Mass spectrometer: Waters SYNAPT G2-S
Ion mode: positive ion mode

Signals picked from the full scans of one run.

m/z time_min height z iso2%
760.213 16.58 5.4e2 1 -
459.478 16.59 4.3e2 - -
760.221 16.61 4.0e2 - -
111.091 16.66 4.4e2 - -
799.247 16.69 4.2e2 - -
799.239 16.71 4.3e2 - -
268.299 16.83 4.6e2 - -
686.194 16.91 5.6e2 - -
759.218 16.96 5.0e2 - -
760.220 17.10 5.1e2 - -
686.204 17.28 4.1e2 - -
136.940 17.38 4.7e2 - -
262.978 17.40 5.6e2 1 -
375.213 17.43 5.7e2 - -
404.987 17.43 4.3e2 - -
684.198 17.50 1.1e3 - -
278.951 17.51 1.2e3 - -
145.028 17.55 5.3e2 - -
124.087 17.57 5.5e2 - -
686.197 17.63 5.0e2 - -
322.991 17.70 4.2e2 - -
280.949 17.77 5.7e2 - -
686.201 17.78 5.2e2 - -
360.955 17.82 4.6e2 - -
243.021 17.85 6.6e2 - -
129.138 17.87 5.8e2 - -
362.368 17.89 6.5e2 - -
404.989 17.89 6.0e2 1 -
307.011 17.90 1.2e3 - -
486.502 17.90 1.0e3 - -
125.025 17.94 2.0e3 - -
243.020 17.95 6.9e2 - -
383.001 17.95 5.8e2 - -
101.008 17.97 1.4e3 - -
226.010 17.99 1.6e3 - -
227.007 18.01 1.4e3 1 -
420.964 18.03 7.6e2 1 -
382.997 18.03 7.3e2 - -
129.139 18.03 4.4e2 - -
171.098 18.05 9.6e2 - -
262.978 18.05 6.6e2 - -
610.181 18.05 5.4e2 - -
144.032 18.07 9.5e2 - -
285.334 18.07 7.2e2 - -
146.165 18.09 4.9e2 - -
751.229 18.09 4.8e2 1 -
284.045 18.10 5.3e2 - -
182.998 18.10 4.9e2 - -
266.035 18.12 6.5e2 - -
286.042 18.12 6.2e2 - -
198.976 18.12 5.2e2 - -
464.996 18.12 4.2e2 - -
126.022 18.14 1.7e3 - -
759.218 18.14 6.8e2 1 21
420.970 18.14 4.3e2 - -
367.019 18.14 4.1e2 - -
515.536 18.16 7.5e2 - -
129.140 18.16 5.9e2 - -
112.112 18.16 5.8e2 - -
760.213 18.16 4.0e2 - -
285.041 18.19 1.2e3 - -
436.941 18.19 5.0e2 - -
550.625 18.19 4.7e2 - -
383.998 18.19 4.6e2 - -
832.238 18.22 5.3e2 - -
287.040 18.22 4.1e2 - -
710.202 18.24 4.8e2 1 -
758.218 18.39 9.9e2 - -
308.012 18.42 4.1e2 - -
760.217 18.51 6.6e2 - -
301.019 18.51 5.5e2 - -
404.991 18.51 5.4e2 1 -
459.474 18.57 6.3e2 - -
285.335 18.57 5.3e2 - -
268.299 18.57 4.4e2 - -
243.019 18.61 4.8e2 - -
459.470 18.69 5.6e2 - -
241.988 18.80 1.4e3 - -
242.985 18.81 1.4e3 - -
686.198 18.81 5.4e2 - -
322.989 18.84 1.7e3 - -
515.541 18.84 4.9e2 - -
382.998 18.89 6.3e2 - -
198.976 18.93 5.3e2 - -
104.992 18.96 5.0e2 - -
760.218 18.98 5.6e2 - -
362.368 19.01 6.1e2 - -
257.968 19.03 4.7e2 - -
414.952 19.05 7.0e2 - -
436.943 19.08 4.7e2 - -
258.998 19.13 4.2e2 - -
515.535 19.14 5.9e2 - -
214.954 19.14 5.8e2 - -
759.224 19.14 4.4e2 - -
420.966 19.16 6.1e2 - -
761.220 19.18 4.0e2 - -
480.976 19.20 5.3e2 - -
144.032 19.21 7.9e2 - -
760.218 19.25 4.5e2 - -
323.990 19.26 4.5e2 - -
